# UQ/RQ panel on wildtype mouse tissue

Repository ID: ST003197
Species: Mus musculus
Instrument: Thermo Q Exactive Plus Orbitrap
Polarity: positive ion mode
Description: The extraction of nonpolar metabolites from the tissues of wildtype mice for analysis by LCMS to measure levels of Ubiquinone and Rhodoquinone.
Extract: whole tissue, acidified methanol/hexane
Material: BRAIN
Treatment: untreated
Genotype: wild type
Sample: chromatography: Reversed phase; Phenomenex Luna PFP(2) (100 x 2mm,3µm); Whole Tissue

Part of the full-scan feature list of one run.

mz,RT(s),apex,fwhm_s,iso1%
863.534,175,2.9e4,1,-
860.487,175,8.2e4,5,-
705.560,175,6.8e4,120,-
607.390,175,5.3e4,1,41
647.439,175,5.1e4,1,47
773.571,175,2.8e4,5,-
740.525,175,2.6e4,3,-
780.055,175,4.5e4,61,41
886.548,175,4.3e4,1,-
848.550,175,4.2e4,1,-
912.538,175,2.9e4,5,-
842.564,175,3.0e4,4,-
821.568,175,2.5e4,2,-
748.598,175,8.0e4,7,-
910.537,175,4.0e4,40,-
852.502,175,2.9e4,2,-
797.590,175,5.2e4,18,-
851.542,175,3.4e4,5,-
726.543,175,2.9e4,9,-
760.359,175,8.5e4,3,-
733.603,175,8.5e4,3,-
772.580,175,7.5e4,5,-
822.547,175,5.2e4,21,-
734.353,175,4.1e4,18,-
860.631,175,3.6e4,1,60
738.576,175,2.8e4,9,-
850.563,176,6.9e4,2,-
760.215,176,4.2e4,2,-
862.515,176,4.0e4,10,-
889.572,176,3.8e4,4,-
611.541,176,3.6e4,36,-
868.534,176,2.5e4,9,-
805.059,176,2.5e4,1,-
886.538,176,3.8e4,5,-
772.071,176,2.8e4,2,57
818.517,176,5.2e4,2,-
802.556,176,4.8e4,3,-
902.555,176,3.6e4,4,-
817.558,176,3.3e4,21,-
820.584,176,5.2e4,2,-
848.561,176,4.5e4,2,-
820.594,176,4.2e4,1,-
630.633,176,2.8e4,1,-
877.558,176,4.1e4,13,-
775.586,177,6.5e4,1,-
817.573,177,3.4e4,3,-
842.571,177,3.3e4,3,-
630.621,177,2.5e4,7,53
816.561,177,5.0e4,2,-
886.548,178,3.3e4,2,-
912.551,179,2.4e4,1,-
862.529,179,3.5e4,3,-
772.584,179,6.7e4,7,-
805.568,179,2.8e4,2,-
872.560,179,2.4e4,2,-
852.503,180,2.5e4,12,-
878.543,180,3.0e4,18,-
801.555,181,3.1e4,47,-
842.563,181,3.5e4,3,-
863.511,182,2.8e4,7,-
766.549,184,7.7e4,17,-
803.556,184,3.4e4,37,-
875.494,184,3.0e4,10,-
815.552,184,2.6e4,6,-
733.604,184,8.1e4,7,-
630.632,184,3.6e4,5,-
860.631,184,3.2e4,5,-
772.580,185,7.2e4,42,-
850.562,185,6.5e4,29,-
877.560,185,3.5e4,8,-
760.358,185,8.2e4,14,-
641.367,185,6.3e4,29,-
826.571,185,2.7e4,10,-
669.421,186,3.4e4,20,-
892.509,186,2.5e4,5,-
820.593,187,3.9e4,5,-
889.568,187,3.7e4,24,-
761.214,187,2.9e4,11,-
881.499,187,3.3e4,6,-
685.387,188,6.1e4,21,-
861.489,188,4.7e4,5,-
818.529,188,4.2e4,12,-
842.580,188,3.9e4,10,-
900.546,188,2.5e4,10,-
850.547,188,6.5e4,6,48
816.559,188,4.7e4,7,-
848.559,189,5.1e4,44,49
820.582,189,4.5e4,8,-
733.593,190,7.7e4,11,-
909.545,190,5.0e4,31,-
886.548,190,4.3e4,4,-
858.749,190,5.6e4,14,-
845.537,191,6.4e4,64,-
619.528,191,4.3e4,19,-
877.548,191,3.3e4,17,-
772.070,191,2.5e4,5,-
875.488,191,3.6e4,4,-
824.540,191,2.9e4,10,-
781.058,192,3.0e4,14,-
886.537,194,4.1e4,22,-
